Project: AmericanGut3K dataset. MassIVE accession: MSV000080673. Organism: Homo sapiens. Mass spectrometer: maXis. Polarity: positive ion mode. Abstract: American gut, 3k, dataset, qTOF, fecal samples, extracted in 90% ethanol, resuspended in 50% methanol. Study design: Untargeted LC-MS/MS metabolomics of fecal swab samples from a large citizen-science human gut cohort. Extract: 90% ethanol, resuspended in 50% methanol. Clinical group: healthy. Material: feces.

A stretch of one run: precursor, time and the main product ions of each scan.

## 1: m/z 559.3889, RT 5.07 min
mass_to_charge = [89.0595,133.0868,171.1382,172.1413,541.3580,542.3629,559.3881]
h = [5,6,100,10,27,8,16]

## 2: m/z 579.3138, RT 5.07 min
mass_to_charge = [171.1387,194.0846,218.1663,225.0137,261.0515,277.0947,283.1623,305.1507,323.1674,365.1510,392.2222,409.1669,434.9900,439.2551,455.3091,483.0464,483.2906,501.3166,524.0247,538.0007,539.2632,557.0501,560.3088,575.8784,576.3124,577.2068,577.3190,579.3132]
h = [8,3,3,3,3,4,3,4,3,3,4,3,3,6,4,3,5,6,3,3,3,3,3,3,4,3,23,100]

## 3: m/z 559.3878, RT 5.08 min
mass_to_charge = [89.0593,133.0863,171.1382,172.1415,303.2142,541.3607,542.3626,559.3869]
h = [3,4,100,11,3,19,5,11]

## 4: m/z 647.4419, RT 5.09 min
mass_to_charge = [89.0594,133.0841,171.1382,172.1410,629.4093,630.4150,647.4412]
h = [4,5,100,9,10,5,16]

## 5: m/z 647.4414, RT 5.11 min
mass_to_charge = [89.0584,133.0852,171.1379,172.1409,629.4105,630.4144,647.4374]
h = [6,7,100,10,15,4,16]

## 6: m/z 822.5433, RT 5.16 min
mass_to_charge = [89.0588,127.1101,133.0835,134.0902,171.1376,172.1402,177.1104,649.0154,676.2596,731.6492,805.5243,822.5385]
h = [9,5,6,4,100,13,4,4,3,3,6,76]

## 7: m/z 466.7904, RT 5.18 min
mass_to_charge = [117.0885,119.0876,128.1042,133.0851,171.1393,172.1422,177.1147,220.0905,222.9764,229.1421,233.0002,276.1462,279.2777,323.1857,347.1868,353.0357,357.1635,369.0070,391.1383,407.2038,408.2158,408.8123,437.1437,441.0543,441.2700,446.1584,456.3166,465.2356]
h = [7,7,8,9,100,7,12,6,6,8,8,7,6,6,8,6,6,8,9,10,9,6,6,6,6,7,7,7]

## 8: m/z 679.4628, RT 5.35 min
mass_to_charge = [89.0592,117.0887,133.0842,229.2176,250.0242,263.0843,327.0073,327.0431,340.9390,349.2417,353.1982,357.1505,369.1410,375.1517,389.2474,393.2250,405.1577,411.1091,423.1771,520.9436,546.8491,589.3532,593.3235,644.8075,676.4780,677.2988,677.7338,679.4598]
h = [3,2,3,2,2,3,2,2,2,2,3,7,3,2,2,3,4,3,2,3,3,2,2,3,4,3,2,100]

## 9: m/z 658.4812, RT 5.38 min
mass_to_charge = [102.0669,115.0718,117.0899,157.1154,175.1331,186.1609,193.1440,233.1721,234.1841,237.1312,251.2047,291.2163,309.2169,323.2620,335.1752,349.2725,356.1393,439.2038,454.9366,454.9785,461.2191,541.2947,595.2844,600.4435,601.3481,654.3838,655.3892,656.4441]
h = [8,7,100,7,64,9,10,20,6,8,7,6,9,6,7,8,7,7,11,8,7,7,8,8,8,8,8,9]

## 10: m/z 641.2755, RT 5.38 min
mass_to_charge = [111.0794,123.0777,131.0475,131.0871,157.0986,169.0711,176.1500,187.0937,259.1689,265.1634,281.1608,301.0830,323.1488,323.2445,330.2013,341.1841,357.1602,375.2655,406.1751,495.4154,519.2682,579.0701,579.2845,580.2762,581.2640,582.2584,639.3015,641.2745]
h = [10,9,10,12,15,8,10,10,9,8,11,11,8,10,9,8,12,9,9,16,14,10,27,11,21,11,100,70]

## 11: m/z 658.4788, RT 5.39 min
mass_to_charge = [115.0757,117.0906,123.0772,135.0977,151.9683,173.1149,175.1339,185.1530,233.1405,233.1744,239.1527,272.2614,291.2196,309.2323,347.1808,357.1493,359.2242,367.1995,367.2870,394.1835,407.3046,415.2479,457.2736,465.3433,637.1958,639.4367,655.8364,658.4863]
h = [16,88,10,8,7,6,100,19,6,71,8,7,19,8,6,37,8,8,6,13,9,7,7,8,9,8,6,19]

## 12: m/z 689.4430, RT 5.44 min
mass_to_charge = [91.0524,129.0912,138.1027,171.1216,221.1790,225.1571,227.2086,242.1484,309.1963,309.2772,311.2448,321.2105,323.2486,323.6852,357.1469,358.1527,376.1597,422.1240,557.8015,575.3427,601.1979,613.3475,617.4343,670.2892,686.3521,687.4191,687.4495,689.4370]
h = [6,7,5,8,8,6,7,7,7,7,7,6,7,9,100,31,7,7,8,7,6,7,6,5,6,16,15,42]

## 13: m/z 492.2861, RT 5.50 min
mass_to_charge = [111.0784,119.0849,133.1042,171.1359,175.1490,176.1530,205.0092,234.1927,235.1626,293.2070,295.1909,355.2225,375.2044,377.1938,413.2634,415.2321,419.1911,420.1844,425.1403,427.0902,435.2293,437.1772,443.1884,444.1535,448.2215,453.1881,471.1876,489.1946]
h = [10,16,10,9,100,17,9,14,9,16,15,12,9,11,14,46,22,17,11,9,15,9,10,28,12,11,16,11]

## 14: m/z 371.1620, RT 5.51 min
mass_to_charge = [81.0697,95.0519,130.0743,133.0990,145.1003,147.1212,159.0492,171.0137,175.0036,175.0750,176.0732,177.0562,210.1292,227.1683,231.9233,247.1692,253.0871,254.9232,265.9436,268.2306,269.2648,285.1155,346.2232,355.2664,356.2572,369.2245,369.2987,371.1638]
h = [8,8,7,7,8,5,8,8,6,8,9,11,7,6,7,11,6,7,7,6,7,18,8,11,7,9,11,100]

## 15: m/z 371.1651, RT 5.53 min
mass_to_charge = [79.9004,176.0817,177.0540,185.1303,203.1836,245.0784,245.9350,265.2103,283.1938,285.1094,311.2930,313.1095,328.1901,339.9990,340.6600,346.2052,353.2230,368.9556,371.1641]
h = [9,9,10,5,5,5,4,5,7,4,6,7,7,7,8,5,6,8,100]

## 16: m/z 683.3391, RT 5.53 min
mass_to_charge = [80.0548,89.0559,102.0679,157.1193,165.0912,180.1069,181.1133,269.2128,270.2078,271.3187,339.2499,347.1950,353.0298,357.1470,358.1551,368.1889,371.1660,372.1723,377.1607,378.0154,381.7583,443.2516,564.6655,597.2780,615.0312,623.3074,657.7102,668.8953]
h = [7,5,4,4,4,4,5,7,5,4,5,4,4,100,4,7,50,18,5,5,5,5,7,4,6,8,5,4]

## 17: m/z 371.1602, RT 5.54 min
mass_to_charge = [89.0567,117.0309,121.0341,145.0274,149.0597,167.9987,169.0672,177.0517,191.1779,246.0869,258.0544,261.0907,261.1084,281.1878,283.2525,285.0936,345.2046,346.2107,347.2141,348.7340,350.0711,353.1595,369.1304,369.2670]
h = [32,47,47,67,46,39,35,70,47,37,32,39,47,33,44,46,37,100,39,88,49,35,33,32]

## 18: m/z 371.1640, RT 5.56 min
mass_to_charge = [86.0669,91.0574,131.0294,144.9435,161.0570,178.0576,187.0207,225.1893,229.1611,253.0914,260.1122,270.2739,271.0525,275.1630,305.2217,313.9448,329.1895,345.1948,346.2117,349.0108,369.1332,371.1618]
h = [8,10,7,9,9,7,8,12,7,7,7,7,14,10,7,5,5,6,6,8,12,100]

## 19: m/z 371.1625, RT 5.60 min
mass_to_charge = [121.0631,121.1486,171.1158,177.0105,178.0561,187.0228,197.1027,237.1840,243.9408,249.0522,285.0896,285.9416,295.1187,328.2044,369.1364,371.1646]
h = [7,5,5,6,6,6,5,6,5,5,5,7,6,15,19,100]

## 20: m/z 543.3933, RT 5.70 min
mass_to_charge = [133.0862,199.1695,200.1728,525.3637,526.3644,543.3917]
h = [4,100,12,20,4,8]

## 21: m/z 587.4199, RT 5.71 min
mass_to_charge = [199.1697,200.1738,569.3896,570.3915,587.4181]
h = [100,12,17,4,13]

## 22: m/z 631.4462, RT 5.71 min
mass_to_charge = [89.0587,133.0860,199.1696,200.1725,613.4169,614.4200,631.4444]
h = [5,5,100,15,13,4,14]

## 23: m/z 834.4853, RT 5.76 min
mass_to_charge = [112.8782,133.0876,147.1160,182.0601,259.9849,260.0502,265.1634,339.2672,372.1961,385.1953,395.1352,400.1967,421.2129,497.2272,689.8689,704.9623,710.9199,717.7209,719.4979,733.5430,737.5001,737.5892,738.5085,739.5136,809.1719,817.4800,822.9779,832.5326]
h = [6,9,4,5,6,5,4,4,6,5,4,4,5,5,4,5,6,6,6,5,100,5,35,8,5,8,7,6]

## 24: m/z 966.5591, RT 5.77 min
mass_to_charge = [161.1246,177.0220,227.1425,245.1245,247.0693,257.1411,357.0712,385.1747,462.1415,489.2178,613.9812,642.6484,644.0057,684.3625,734.3818,765.3632,772.3551,797.3074,851.5633,865.6500,868.6183,869.5817,870.5839,871.5308,871.5864,881.7844,891.5953,902.0504]
h = [4,3,5,3,4,4,5,4,4,6,4,4,4,3,3,5,3,3,7,4,3,100,25,4,20,4,5,5]

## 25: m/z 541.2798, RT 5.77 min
mass_to_charge = [102.0686,133.0804,144.0780,155.1440,168.1037,177.1105,197.0618,199.1686,216.1791,254.1379,260.0086,265.1601,269.2038,272.2174,299.1615,301.7427,342.1954,463.2767,479.2589,490.3127,490.8154,491.3162,491.8157,501.3278,515.5323,536.1505,539.2651,541.2783]
h = [9,7,6,7,6,6,8,13,6,8,7,10,8,8,7,8,6,7,10,91,100,30,13,11,6,6,16,63]

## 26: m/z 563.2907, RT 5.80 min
mass_to_charge = [87.0450,133.0878,146.0918,166.0878,177.1119,210.1196,211.1469,225.1696,229.1469,273.2143,274.1508,319.1697,324.6782,375.2076,437.1587,482.2702,490.3072,490.4777,512.3266,512.8326,513.3231,513.8292,520.8748,521.3699,540.0100,543.2790,561.3259,563.2891]
h = [13,19,11,9,13,9,9,9,9,9,9,11,11,9,9,13,10,15,44,100,22,9,11,9,17,12,47,33]

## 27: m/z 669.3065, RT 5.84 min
mass_to_charge = [102.0679,133.0832,145.1026,166.0925,177.1169,199.1291,205.1431,227.1788,281.2514,311.2367,429.2198,445.9120,489.2480,548.2931,549.2648,607.3152,609.2829,610.2933,611.3015,612.4077,619.8989,622.2807,622.3917,622.4367,666.3515,667.0695,667.3315,669.3140]
h = [10,9,6,5,6,5,5,22,6,6,10,5,9,6,19,15,20,7,6,5,5,5,15,5,8,5,32,100]

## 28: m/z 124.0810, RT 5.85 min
mass_to_charge = [123.0912,124.0404,124.0869]
h = [9,19,100]

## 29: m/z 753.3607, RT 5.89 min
mass_to_charge = [85.1012,139.0724,141.0658,173.0832,177.1148,234.1405,253.1967,265.1660,274.1347,298.1589,345.0527,354.1225,354.9729,513.3129,565.3281,582.8205,631.4375,633.3263,635.3055,658.1230,672.6882,675.3521,693.3810,694.3515,695.3400,705.9340,751.1629,751.3901]
h = [7,7,7,7,18,8,11,9,7,8,8,10,7,9,9,11,18,12,10,8,7,8,12,9,11,10,7,100]

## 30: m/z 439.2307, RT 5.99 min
mass_to_charge = [79.0522,107.0895,121.1057,133.0877,134.0858,153.1307,155.0998,165.0488,177.1148,177.1662,191.1772,254.0919,259.1616,283.1621,319.1889,320.2243,379.2071,380.2150,383.1940,407.6695,408.1398,423.3299,423.3872,424.3391,424.9052,437.2397,437.3545,439.2338]
h = [6,5,4,4,4,4,5,4,6,24,4,4,4,7,8,5,25,10,5,4,4,24,4,13,4,9,4,100]

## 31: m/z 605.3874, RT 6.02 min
mass_to_charge = [89.0584,95.0841,146.0941,173.0762,173.1297,177.1144,188.1057,229.1964,234.1513,269.2109,289.2202,363.1660,409.2520,467.2912,469.2737,489.2856,529.2949,543.0875,553.8705,555.9844,556.3531,556.8488,586.2790,602.1084,602.3245,602.3819,603.4058,605.3906]
h = [13,7,8,8,8,13,8,17,7,9,16,8,11,8,8,10,15,7,8,10,32,14,7,9,9,8,100,86]

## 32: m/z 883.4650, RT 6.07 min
mass_to_charge = [87.0375,151.1965,265.1846,267.1840,269.0943,283.2619,287.1550,314.1013,338.1946,464.2701,516.3333,523.3037,623.4091,660.9998,751.3762,764.5126,781.5347,782.5322,783.5435,803.5630,803.6059,836.8773,855.2924,879.4637,880.4503,880.5541,881.5285,883.4686]
h = [5,5,8,4,5,5,5,7,5,5,7,6,6,5,6,9,13,27,25,7,8,6,6,5,6,5,5,100]

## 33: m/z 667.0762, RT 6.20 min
mass_to_charge = [87.0446,89.0584,121.0662,124.0810,133.0844,144.0737,155.0974,177.1127,188.1037,210.1202,221.1384,232.1283,247.2054,254.1404,291.2288,308.7318,333.2166,355.2383,407.2006,451.2314,452.2330,495.2626,540.2833,659.7450,660.0955,660.7473,665.4244,667.0742]
h = [20,86,26,32,82,27,30,59,21,20,22,16,38,31,33,17,41,20,29,27,19,35,19,30,18,19,52,100]

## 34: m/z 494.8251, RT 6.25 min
mass_to_charge = [89.0598,133.0853,175.0981,177.1098,183.1744,188.1019,210.1195,221.1387,227.2005,228.2051,492.9477]
h = [7,15,3,5,3,4,4,4,100,13,4]

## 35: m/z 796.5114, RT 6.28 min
mass_to_charge = [227.2007,228.2045,595.3308,792.5569,793.4756,793.9757,794.4757,796.5117]
h = [2,2,2,2,5,3,2,100]

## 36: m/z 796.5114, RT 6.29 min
mass_to_charge = [227.2002,228.2043,595.3318,792.5566,793.4767,793.9734,796.5118]
h = [3,1,3,2,3,2,100]

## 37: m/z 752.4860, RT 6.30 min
mass_to_charge = [551.3051,749.4504,749.9559,752.4861]
h = [3,1,1,100]

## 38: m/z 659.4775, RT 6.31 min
mass_to_charge = [89.0593,133.0852,227.2009,228.2046,641.4474,642.4506,659.4769]
h = [5,5,100,16,9,3,16]

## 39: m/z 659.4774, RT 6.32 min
mass_to_charge = [89.0591,133.0857,227.2011,228.2046,641.4477,642.4523,659.4785]
h = [4,6,100,15,17,6,27]

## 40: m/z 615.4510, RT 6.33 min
mass_to_charge = [89.0594,133.0860,177.1112,227.2009,228.2043,597.4216,598.4240,615.4505]
h = [4,6,3,100,16,19,7,22]

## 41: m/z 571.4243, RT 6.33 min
mass_to_charge = [89.0598,133.0856,227.2009,228.2043,553.3950,554.3983,571.4247]
h = [4,5,100,17,18,6,10]

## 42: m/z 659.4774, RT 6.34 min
mass_to_charge = [89.0588,133.0856,177.1126,227.2012,228.2038,641.4473,642.4521,659.4770]
h = [5,6,3,100,17,9,4,17]

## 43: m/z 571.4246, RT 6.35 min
mass_to_charge = [89.0592,133.0857,227.2010,228.2042,553.3949,554.3993,571.4257]
h = [4,4,100,16,15,4,9]

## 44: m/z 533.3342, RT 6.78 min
mass_to_charge = [87.0420,89.0591,133.0844,134.0899,135.1051,199.1393,210.1229,211.2060,228.1991,232.1350,243.1530,253.2156,254.2210,255.2304,256.2352,305.2552,307.1834,337.2293,415.1989,471.3048,472.3370,481.1903,499.0577,522.8438,530.3317,530.6425,531.3898,533.3301]
h = [3,15,12,4,6,4,5,6,4,4,4,8,5,70,21,6,5,3,3,4,3,4,6,4,6,4,84,100]

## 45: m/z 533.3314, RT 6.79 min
mass_to_charge = [89.0580,133.0846,136.0908,137.1391,209.1957,210.1967,211.2100,227.1963,230.1498,254.1402,255.2307,256.2371,293.2050,331.1762,337.2229,441.2657,474.2876,475.2965,508.3023,522.8438,529.3298,530.3022,530.3843,530.7841,530.8556,531.2938,531.3831,533.3330]
h = [6,9,2,3,2,2,3,3,3,3,65,13,4,4,5,4,3,3,2,3,3,8,5,8,12,4,63,100]

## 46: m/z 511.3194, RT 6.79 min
mass_to_charge = [80.0541,89.0579,133.0839,155.1066,177.1121,182.9678,199.1304,227.2009,228.2070,233.1674,255.1763,255.2332,256.2369,257.2330,275.1298,284.2730,299.2575,315.2030,327.2030,379.2523,380.1030,447.5252,480.8525,501.8209,508.8309,509.3395,509.4043,511.3190]
h = [3,5,8,3,9,3,2,14,2,3,3,66,4,3,2,2,4,2,3,4,2,2,2,2,4,5,3,100]

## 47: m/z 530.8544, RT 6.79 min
mass_to_charge = [89.0596,97.1038,103.0420,133.0832,187.1427,255.2327,256.2390,293.1990,298.6758,381.2538,457.2714,468.0256,472.2952,522.3453,522.8430,529.3012,530.8519]
h = [8,3,3,6,3,100,12,6,3,3,3,3,3,5,6,29,7]

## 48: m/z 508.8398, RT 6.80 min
mass_to_charge = [89.0595,95.0831,107.0910,131.0595,133.0858,135.1152,175.0973,210.1178,211.1445,211.2004,219.1198,221.1354,227.2007,230.1604,255.2318,256.2350,293.1971,327.2063,349.1614,357.2684,374.1736,394.2012,395.2329,441.2950,500.3268,500.8384,506.3174,507.2925]
h = [24,7,4,4,22,4,6,5,4,6,6,8,24,4,100,24,7,5,4,4,4,4,6,4,8,10,11,33]

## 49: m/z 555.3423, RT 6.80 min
mass_to_charge = [89.0601,133.0815,144.0753,210.1231,227.2046,228.2036,232.1309,254.3160,255.2339,256.2343,257.2322,271.2662,298.1730,312.0407,315.2416,315.2957,377.2689,377.3200,425.7290,497.7328,499.2780,537.3641,551.2285,551.3021,552.8588,553.3323,553.3879,555.3444]
h = [5,5,12,5,54,20,4,5,44,10,10,6,5,5,4,5,5,6,5,5,5,9,5,5,5,23,8,100]

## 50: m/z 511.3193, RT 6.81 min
mass_to_charge = [89.0586,117.0882,133.0853,142.0262,166.0889,177.1142,188.1043,210.1189,211.2085,215.1481,221.1358,227.2019,228.2045,255.2326,256.2372,257.2376,270.7231,283.2643,305.1736,315.2295,373.2257,395.7197,500.3196,500.8296,508.8444,509.3030,511.3168]
h = [7,3,6,2,2,7,2,3,3,2,3,16,2,53,10,2,2,2,2,2,2,3,2,4,3,2,100]

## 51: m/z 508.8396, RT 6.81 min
mass_to_charge = [89.0589,133.0840,211.2008,221.1349,227.1991,255.2319,256.2326,315.2133,333.1883,354.6961,355.2084,378.2252,500.3305,500.8298,507.2820]
h = [7,8,6,3,24,100,9,5,3,3,4,4,11,3,4]
